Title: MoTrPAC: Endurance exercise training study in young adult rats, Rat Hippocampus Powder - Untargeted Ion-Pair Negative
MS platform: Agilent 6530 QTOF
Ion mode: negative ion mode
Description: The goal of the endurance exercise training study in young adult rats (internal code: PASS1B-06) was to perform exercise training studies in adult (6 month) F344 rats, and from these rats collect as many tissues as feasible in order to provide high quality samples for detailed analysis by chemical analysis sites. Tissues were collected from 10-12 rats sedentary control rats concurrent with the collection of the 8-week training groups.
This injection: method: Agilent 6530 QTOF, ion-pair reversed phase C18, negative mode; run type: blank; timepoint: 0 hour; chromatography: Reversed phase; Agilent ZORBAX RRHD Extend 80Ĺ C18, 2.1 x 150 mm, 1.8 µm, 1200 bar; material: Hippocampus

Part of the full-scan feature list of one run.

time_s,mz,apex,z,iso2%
692,231.943,2.0e3,-,-
692,119.035,1.1e3,-,-
692,283.265,7.6e2,-,-
693,712.126,1.4e3,-,-
693,627.147,1.1e3,-,-
693,162.997,9.1e2,-,-
693,1137.011,7.9e2,-,-
693,682.435,6.7e2,-,-
693,352.247,6.7e2,-,-
694,967.057,1.5e3,1,-
694,1052.032,1.1e3,-,-
694,241.011,7.3e2,-,-
695,797.102,1.2e3,-,-
695,369.240,1.1e3,-,-
699,953.040,8.9e2,-,-
701,343.261,7.7e2,-,-
702,259.001,1.7e3,-,-
704,357.312,1.7e3,-,-
705,358.314,7.7e2,-,-
706,328.197,9.6e2,-,-
707,346.297,1.1e3,-,-
708,523.203,1.0e3,-,-
709,485.333,1.7e3,1,-
709,99.926,8.0e2,-,-
709,62.986,6.7e2,-,-
710,982.014,7.2e2,-,-
712,375.278,8.0e2,-,-
712,551.028,7.4e2,-,-
712,225.994,6.9e2,-,-
713,280.158,7.3e2,-,-
715,469.029,1.5e3,-,-
716,63.993,1.2e3,-,-
718,343.259,1.7e3,-,-
719,509.190,1.4e3,-,-
721,357.312,1.6e3,-,-
721,1122.995,9.1e2,-,-
722,358.316,7.3e2,-,-
722,346.294,7.2e2,-,-
725,551.032,1.5e3,-,-
725,285.255,1.1e3,-,-
725,677.999,7.7e2,-,-
725,982.022,7.4e2,-,-
726,513.993,1.3e3,-,-
726,554.006,1.3e3,-,-
726,143.991,1.3e3,-,-
726,474.975,1.1e3,-,-
726,675.022,8.0e2,-,-
726,516.966,7.1e2,-,-
726,392.972,7.1e2,-,-
727,472.004,1.8e3,-,-
727,547.990,1.8e3,-,-
727,629.993,1.6e3,1,-
727,671.980,1.6e3,-,-
727,669.008,1.6e3,-,-
727,141.017,1.5e3,-,-
727,711.994,1.3e3,-,-
727,709.019,1.1e3,-,-
727,753.983,9.9e2,-,-
727,714.964,8.0e2,-,-
727,480.858,7.3e2,-,-
727,477.947,7.2e2,-,-
727,601.938,6.8e2,-,-
728,507.975,2.0e3,-,-
728,539.000,1.9e3,-,-
728,662.990,1.8e3,-,-
728,383.984,1.6e3,-,-
728,703.004,1.4e3,-,-
728,623.977,1.4e3,-,-
728,483.958,1.1e3,-,-
728,750.939,1.1e3,-,-
728,665.964,1.1e3,-,-
728,785.005,9.9e2,-,-
728,632.964,9.8e2,-,-
728,820.771,9.3e2,-,-
728,674.955,9.1e2,-,-
728,668.942,8.6e2,-,-
728,283.264,8.3e2,-,-
728,511.016,8.1e2,-,-
728,562.986,7.5e2,-,-
728,707.951,7.1e2,-,-
728,644.988,7.0e2,-,-
729,299.006,1.9e3,-,-
729,498.984,1.9e3,-,-
729,456.996,1.7e3,-,-
729,510.950,1.1e3,-,-
729,705.980,1.0e3,-,-
729,747.968,8.0e2,-,-
729,301.981,7.6e2,-,-
729,680.956,6.7e2,-,-
730,425.972,1.5e3,-,-
730,501.958,1.4e3,-,-
730,583.961,1.3e3,-,-
730,541.973,1.2e3,-,-
730,744.988,1.0e3,-,-
730,468.958,9.8e2,-,-
730,789.954,8.5e2,-,-
730,614.983,6.8e2,-,-
731,243.898,1.7e3,-,-
731,219.978,1.5e3,-,-
731,556.974,1.3e3,-,-
731,222.952,1.0e3,-,-
731,905.744,7.9e2,-,-
731,343.968,7.5e2,-,-
732,340.997,8.6e2,-,-
732,245.892,7.6e2,-,-
733,119.035,9.7e2,-,-
733,255.233,7.0e2,-,-
735,424.051,1.2e3,-,-
735,543.411,7.9e2,-,-
735,395.879,7.9e2,-,-
736,389.240,1.6e3,-,-
736,480.985,1.2e3,-,-
736,328.197,6.9e2,-,-
737,383.290,1.0e3,-,-
737,541.197,9.3e2,-,-
738,427.355,1.6e3,-,-
738,527.182,9.4e2,-,-
738,735.791,9.4e2,-,-
738,650.813,8.9e2,-,-
738,367.332,7.6e2,-,-
739,276.991,1.3e3,-,-
739,262.975,1.3e3,-,-
739,565.838,1.2e3,-,-
739,243.899,1.0e3,-,-
740,386.230,9.0e2,-,-
741,484.375,9.9e2,-,-
741,425.970,9.2e2,-,-
742,592.950,7.0e2,-,-
742,671.980,6.7e2,-,-
743,1160.680,9.7e2,-,-
743,311.123,7.1e2,-,-
744,310.903,1.3e3,-,-
744,390.149,9.1e2,-,-
744,990.725,7.9e2,-,-
744,308.147,7.7e2,-,-
745,655.013,6.6e2,-,-
746,143.991,1.7e3,-,-
748,839.147,9.4e2,-,-
748,1094.081,9.4e2,-,-
748,748.155,7.5e2,-,-
748,1179.059,7.3e2,-,-
749,1009.104,1.4e3,-,-
749,754.173,8.4e2,-,-
749,833.132,7.1e2,-,-
750,924.126,1.4e3,-,-
750,553.030,8.5e2,-,-
750,573.028,8.3e2,-,-
750,308.997,8.1e2,-,-
751,595.993,1.0e3,-,-
752,63.993,1.0e3,-,-
752,591.024,6.8e2,-,-
753,593.021,1.1e3,-,-
753,543.047,7.0e2,-,-
754,559.187,1.2e3,-,-
755,294.983,1.2e3,-,-
755,230.986,6.8e2,-,-
757,511.017,1.2e3,-,-
757,577.035,9.3e2,-,-
757,598.973,8.0e2,-,-
758,691.026,8.7e2,-,-
758,653.042,8.2e2,-,-
758,679.033,7.1e2,-,-
758,513.018,6.6e2,-,-
760,627.027,1.0e3,-,-
760,953.039,1.0e3,-,-
760,352.245,8.3e2,-,-
761,484.373,1.3e3,-,-
761,601.033,1.2e3,-,-
761,454.051,6.8e2,-,-
762,563.012,8.8e2,-,-
762,639.016,8.7e2,-,-
762,651.039,8.0e2,-,-
763,629.035,8.3e2,-,-
763,555.029,7.9e2,-,-
763,414.260,7.4e2,-,-
764,657.047,8.9e2,-,-
764,739.035,8.4e2,-,-
764,737.039,8.1e2,-,-
765,483.317,1.2e3,-,-
765,631.013,8.1e2,-,-
765,655.020,7.8e2,-,-
765,473.018,6.7e2,-,-
766,633.038,9.9e2,-,-
766,659.041,9.8e2,-,-
766,685.040,9.3e2,-,-
766,673.044,9.0e2,-,-
766,581.015,8.7e2,-,-
766,585.019,8.0e2,-,-
766,343.260,7.7e2,-,-
766,765.026,7.5e2,-,-
767,677.036,1.0e3,-,-
767,591.045,9.7e2,-,-
767,613.016,9.0e2,-,-
767,673.026,8.7e2,-,-
768,577.027,1.2e3,-,-
768,595.028,1.1e3,-,-
768,643.040,1.0e3,-,-
768,755.046,9.9e2,-,-
768,505.011,9.8e2,-,-
768,635.032,9.6e2,-,-
768,395.148,9.4e2,-,-
768,749.036,9.1e2,-,-
768,583.044,9.1e2,-,-
768,579.041,8.5e2,-,-
768,493.022,7.7e2,-,-
768,675.031,7.2e2,-,-
769,681.042,1.1e3,-,-
769,507.375,9.5e2,-,-
769,767.059,6.9e2,-,-
770,474.234,1.6e3,-,-
770,603.040,9.2e2,-,-
770,529.023,8.2e2,-,-
770,535.023,7.3e2,-,-
770,326.987,7.0e2,-,-
771,665.031,1.1e3,-,-
771,431.287,1.1e3,-,-
771,516.967,9.9e2,-,-
771,663.030,8.9e2,-,-
771,835.039,7.4e2,-,-
772,425.337,1.4e3,-,-
772,636.018,9.0e2,-,-
772,649.042,9.0e2,-,-
773,143.107,1.0e3,-,-
773,643.021,9.8e2,-,-
773,575.016,8.8e2,-,-
773,541.045,8.1e2,-,-
773,845.071,7.0e2,-,-
774,631.028,1.0e3,-,-
774,805.030,1.0e3,-,-
774,861.036,9.6e2,-,-
774,591.028,9.3e2,-,-
774,529.032,8.5e2,-,-
774,1075.701,8.0e2,-,-
775,709.043,1.7e3,-,-
775,751.029,1.1e3,-,-
775,775.025,9.8e2,-,-
775,845.036,9.7e2,-,-
775,628.026,9.4e2,-,-
775,400.244,8.5e2,-,-
775,875.028,6.7e2,-,-
776,627.028,1.4e3,-,-
776,655.048,1.3e3,-,-
776,515.012,1.1e3,-,-
776,663.045,1.1e3,-,-
776,577.026,1.0e3,-,-
776,785.040,9.8e2,-,-
776,533.034,9.7e2,-,-
776,630.020,7.7e2,-,-
777,527.038,1.5e3,-,-
777,671.042,1.3e3,-,-
777,693.041,1.2e3,-,-
777,689.029,1.2e3,-,-
777,905.746,1.1e3,-,-
777,1080.946,9.2e2,-,-
777,827.041,8.4e2,-,-
777,644.043,7.6e2,-,-
778,741.041,1.7e3,-,-
778,579.031,1.3e3,-,-
778,589.042,1.2e3,-,-
779,587.012,1.7e3,-,-
779,623.042,1.2e3,-,-
779,521.034,1.1e3,-,-
779,571.025,9.7e2,-,-
780,657.029,1.3e3,1,-
780,565.040,1.2e3,-,-
780,535.019,1.2e3,-,-
780,455.020,7.9e2,-,-
780,823.049,7.9e2,-,-
780,588.046,7.3e2,-,-
780,831.045,6.9e2,-,-
781,691.035,1.6e3,-,-
781,619.034,1.6e3,-,-
781,428.276,1.5e3,-,-
781,1023.120,1.2e3,-,-
781,938.140,1.0e3,-,-
781,761.068,8.9e2,-,-
781,925.078,7.0e2,-,-
782,555.353,1.6e3,1,-
782,609.033,1.5e3,-,-
782,575.035,1.4e3,-,-
782,545.030,1.3e3,-,-
782,423.006,9.4e2,-,-
782,100.934,7.5e2,-,-
782,752.065,7.1e2,-,-
782,666.030,7.0e2,-,-
782,937.050,6.8e2,-,-
782,719.045,1.6e3,-,-
782,611.028,1.5e3,1,110
782,474.981,1.5e3,-,-
782,563.023,1.4e3,-,-
782,777.035,1.4e3,-,-
782,525.022,1.2e3,-,-
782,1193.073,1.1e3,-,-
782,716.025,1.0e3,-,-
782,628.021,9.9e2,-,-
782,507.027,8.1e2,-,-
782,674.033,7.7e2,-,-
782,921.033,7.4e2,-,-
782,895.053,7.2e2,-,-
782,915.052,7.2e2,-,-
782,752.043,7.1e2,-,-
783,569.028,1.8e3,-,-
783,697.038,1.7e3,-,-
783,821.028,1.5e3,-,-
783,761.036,1.4e3,-,-
783,501.029,1.3e3,-,-
783,573.028,1.2e3,-,-
783,305.023,1.1e3,-,-
783,589.983,9.5e2,-,-
783,628.039,9.0e2,-,-
783,710.055,8.1e2,-,-
783,812.007,7.4e2,-,-
783,352.247,6.9e2,-,-
784,707.035,2.0e3,1,-
784,731.030,1.7e3,-,-
784,725.030,1.7e3,-,-
784,675.031,1.6e3,-,-
784,749.039,1.5e3,-,-
784,803.036,1.5e3,1,-
784,809.032,1.4e3,-,-
784,913.045,8.7e2,-,-
784,873.053,8.3e2,-,-
784,750.061,8.1e2,-,-
784,560.028,7.4e2,-,-
784,704.024,7.3e2,-,-
784,447.020,7.0e2,-,-
785,555.015,2.1e3,-,-
785,641.033,1.9e3,-,-
785,743.044,1.8e3,-,-
785,557.016,1.6e3,-,-
785,695.042,1.5e3,-,-
785,629.035,1.5e3,-,-
785,605.022,1.4e3,-,-
785,529.022,1.3e3,-,-
785,614.026,1.3e3,-,-
785,865.028,1.2e3,-,-
785,474.093,1.1e3,-,-
785,903.044,1.1e3,-,-
785,395.151,1.0e3,-,-
785,796.035,1.0e3,-,-
785,624.030,9.9e2,-,-
785,161.913,9.7e2,-,-
785,538.017,8.6e2,-,-
785,626.030,8.4e2,-,-
785,722.029,7.9e2,-,-
785,578.036,7.8e2,-,-
785,885.056,7.5e2,-,-
786,637.033,2.1e3,-,-
786,583.032,2.0e3,-,-
786,703.033,2.0e3,-,-
786,581.031,1.8e3,-,-
786,745.031,1.8e3,-,-
786,537.026,1.4e3,-,-
786,747.044,1.4e3,-,-
786,542.333,1.3e3,-,-
786,603.022,1.3e3,-,-
786,853.042,1.2e3,-,-
786,553.024,1.1e3,-,-
786,897.045,1.0e3,-,-
786,525.028,1.0e3,-,-
786,909.050,9.9e2,-,-
786,836.048,9.4e2,-,-
786,676.022,9.3e2,-,-
786,754.023,7.8e2,-,-
787,765.035,1.7e3,-,-
787,565.025,1.5e3,-,-
787,652.040,1.3e3,-,-
787,826.018,1.2e3,-,-
787,885.025,1.2e3,-,-
787,521.019,1.1e3,-,-
787,559.060,1.0e3,-,-
787,935.032,8.5e2,-,-
787,776.037,6.8e2,-,-
788,639.033,1.8e3,-,-
788,647.025,1.8e3,-,-
788,589.027,1.5e3,-,-
788,513.994,1.4e3,-,-
788,505.012,1.3e3,-,-
788,519.022,1.2e3,-,-
788,515.015,1.1e3,-,-
788,465.013,1.1e3,-,-
788,921.056,9.1e2,-,-
788,477.952,7.7e2,-,-
788,973.052,6.9e2,-,-
789,599.023,2.0e3,-,-
789,627.035,2.0e3,-,-
789,545.023,1.7e3,-,-
789,728.035,1.1e3,-,-
789,899.042,1.1e3,-,-
789,646.041,9.3e2,-,-
789,483.015,7.7e2,-,-
789,967.055,6.7e2,-,-
790,463.133,1.6e3,-,-
790,559.033,1.5e3,-,-
790,585.021,1.3e3,-,-
790,716.051,1.2e3,-,-
790,895.034,1.1e3,-,-
790,590.032,1.1e3,-,-
790,596.006,1.1e3,-,-
790,558.329,1.1e3,-,-
